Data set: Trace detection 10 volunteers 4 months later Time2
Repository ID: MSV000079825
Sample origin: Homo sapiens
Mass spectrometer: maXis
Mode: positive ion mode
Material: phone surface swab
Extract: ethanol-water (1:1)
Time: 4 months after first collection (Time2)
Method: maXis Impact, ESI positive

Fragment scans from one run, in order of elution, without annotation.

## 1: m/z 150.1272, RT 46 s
strong (>30%): 150.128
medium (5-30%): 132.005 128.018 123.015 110.008 135.025 127.011 139.090 91.049 92.058 135.103 88.021 108.988 131.960 84.960
weak (<5%): 97.994 105.121 105.145

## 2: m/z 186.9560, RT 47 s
strong (>30%): 159.968 186.952 114.970 128.964 122.940 98.966 145.930 128.961 181.972 148.034 118.942 115.974 160.048 119.979 105.949 162.980 165.943 141.958 163.938 170.959 185.164 125.989 129.973 128.944 146.953 164.909
medium (5-30%): 164.947 124.965 128.948 97.964 169.972 163.959

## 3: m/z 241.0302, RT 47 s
strong (>30%): 217.999 140.045 181.046 223.073 223.207 158.945 218.037 156.894 196.892 149.023 183.095

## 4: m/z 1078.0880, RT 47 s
strong (>30%): 157.083
medium (5-30%): 944.009 157.107 624.412 894.561 158.084 967.255 384.335 568.916 161.027 792.378 515.424 589.318 159.086 855.538 519.108 944.992 590.908 921.976 707.749 943.963 969.218 558.902 452.317 159.166 770.570
weak (<5%): 446.869

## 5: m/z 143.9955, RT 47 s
strong (>30%): 84.958 125.988 143.993 127.973 98.104
medium (5-30%): 125.103 117.975 122.019 127.077 131.964 121.966

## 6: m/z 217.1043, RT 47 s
strong (>30%): 217.107
medium (5-30%): 133.048 117.039 113.966 171.100 171.988 174.992 181.982 97.990 165.019 125.982 169.977 199.135
weak (<5%): 199.978

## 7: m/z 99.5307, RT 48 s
strong (>30%): 88.022 91.007 82.014 80.988 97.005 90.948
medium (5-30%): 79.019 97.032

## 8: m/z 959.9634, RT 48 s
strong (>30%): 959.966
medium (5-30%): 563.423 826.004 203.057 902.010 424.476 958.014 395.092 399.968 834.836 365.101 469.345 238.951 314.823 581.953 416.124 953.359 946.839 957.961 714.978 356.986 607.868 444.952 945.633 946.306 627.863
weak (<5%): 954.952 948.854 407.249 474.581 922.012 566.872

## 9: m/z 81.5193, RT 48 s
strong (>30%): 79.017

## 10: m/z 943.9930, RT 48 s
strong (>30%): 943.988
medium (5-30%): 690.929 643.988 681.560 741.367 765.567 573.039 674.507 638.027 790.004 827.824 413.947 280.172 738.385 667.357 646.885 633.711 942.001 572.967 847.036 928.307 941.671 828.935
weak (<5%): 726.825 638.847 818.181 603.382

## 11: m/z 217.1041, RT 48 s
strong (>30%): 217.105
medium (5-30%): 192.998 191.013 147.990 157.080 125.984 159.116 128.982 179.004 165.006 189.043 133.926 209.074 151.941 182.966 159.978 153.093 141.055 181.156 212.031 159.098 194.819 136.005
weak (<5%): 195.011

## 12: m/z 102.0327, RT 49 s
strong (>30%): 79.017 88.023 91.025 84.958
medium (5-30%): 97.027 80.016 89.023 98.028 100.031 89.998 79.090 79.058

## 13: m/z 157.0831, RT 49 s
strong (>30%): 157.082
medium (5-30%): 145.027 139.074 139.107 139.962 115.959 131.971 145.065 126.951 116.972 134.014 106.984 112.085
weak (<5%): 137.854

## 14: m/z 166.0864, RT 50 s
strong (>30%): 120.080 166.084 121.082 125.985 143.995 148.109
medium (5-30%): 84.960 105.969 106.076 102.971 117.073 95.090 155.998 156.090 115.054 138.097 156.030 134.069 100.018 106.897 142.061 149.060
weak (<5%): 155.000

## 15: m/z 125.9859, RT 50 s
strong (>30%): 84.956 124.037 96.014 102.967 108.961 111.981 109.025 98.061 99.003 90.946 107.000
medium (5-30%): 85.016

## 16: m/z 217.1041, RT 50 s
strong (>30%): 217.105 157.083
medium (5-30%): 190.024 183.103 205.978 199.109 85.103 192.998 97.990 176.954 173.951 201.071 154.070 105.031 145.116 195.055 175.000 112.963 181.100
weak (<5%): 125.982 180.009

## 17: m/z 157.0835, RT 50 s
strong (>30%): 157.083
medium (5-30%): 147.047 142.992 155.040 147.021 116.974 103.102 114.093 106.994 128.027 111.078 152.012 115.037 134.013 146.059

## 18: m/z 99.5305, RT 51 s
strong (>30%): 79.020 92.001 97.029 88.998 97.007 80.993 88.023

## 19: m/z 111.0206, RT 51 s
strong (>30%): 79.016 84.959 100.034 79.999 109.017 97.025 91.028 88.021 102.032 89.019 82.026
medium (5-30%): 101.908 91.963

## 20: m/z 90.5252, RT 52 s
strong (>30%): 79.018 88.022 87.004

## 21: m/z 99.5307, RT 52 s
strong (>30%): 88.022 91.009 79.015 97.013 88.005 82.999 97.031

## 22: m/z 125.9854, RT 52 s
strong (>30%): 84.958 104.020 83.048
medium (5-30%): 103.024 106.027 109.027

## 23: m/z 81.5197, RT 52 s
strong (>30%): 79.018

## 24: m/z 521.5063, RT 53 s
strong (>30%): 498.494 509.998 507.495 442.508 508.511 439.299 424.468 500.002 244.089 482.142 483.996 498.824 246.048 182.098 498.987 233.908 248.916 475.236
medium (5-30%): 330.867 387.161 323.219 421.987 412.059 462.275 383.933 432.982 423.948 451.492 464.868 453.969 387.388 450.912 318.116 393.010 455.127 499.491

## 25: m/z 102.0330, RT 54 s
strong (>30%): 79.018 88.023
medium (5-30%): 100.029 84.958 97.027 97.070 84.008 96.882 99.990
weak (<5%): 91.115 91.025

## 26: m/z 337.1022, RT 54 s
strong (>30%): 337.106
medium (5-30%): 277.215 313.201 193.214 195.072 270.977 260.862 247.054 335.280 310.926 319.982 259.046

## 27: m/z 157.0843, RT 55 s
strong (>30%): 157.081 106.988
medium (5-30%): 95.059 133.977 109.032 112.093 139.078 110.125 116.977 88.039 117.102 111.967

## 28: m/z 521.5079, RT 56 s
strong (>30%): 507.488 498.492 498.997 442.492 508.489 327.131 293.917 452.135 357.893 423.214 169.015 95.011 221.963 382.931 462.044 472.948 190.950 242.995 431.897 468.100 256.060 382.850 371.920 312.230 436.941 433.934 452.905
medium (5-30%): 183.071 393.846 448.334 322.980 231.117 517.680 335.222 498.610 507.533

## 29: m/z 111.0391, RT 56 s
strong (>30%): 88.022 97.027 87.006 91.028 79.015 106.031 88.996 101.007

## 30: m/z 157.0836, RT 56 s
strong (>30%): 157.082
medium (5-30%): 112.091 146.060 106.023 147.028 134.048 137.035 133.034 125.001 106.992 139.114 139.017 115.963 116.936 139.967 117.011 138.092 115.047 95.080 130.023
weak (<5%): 116.031
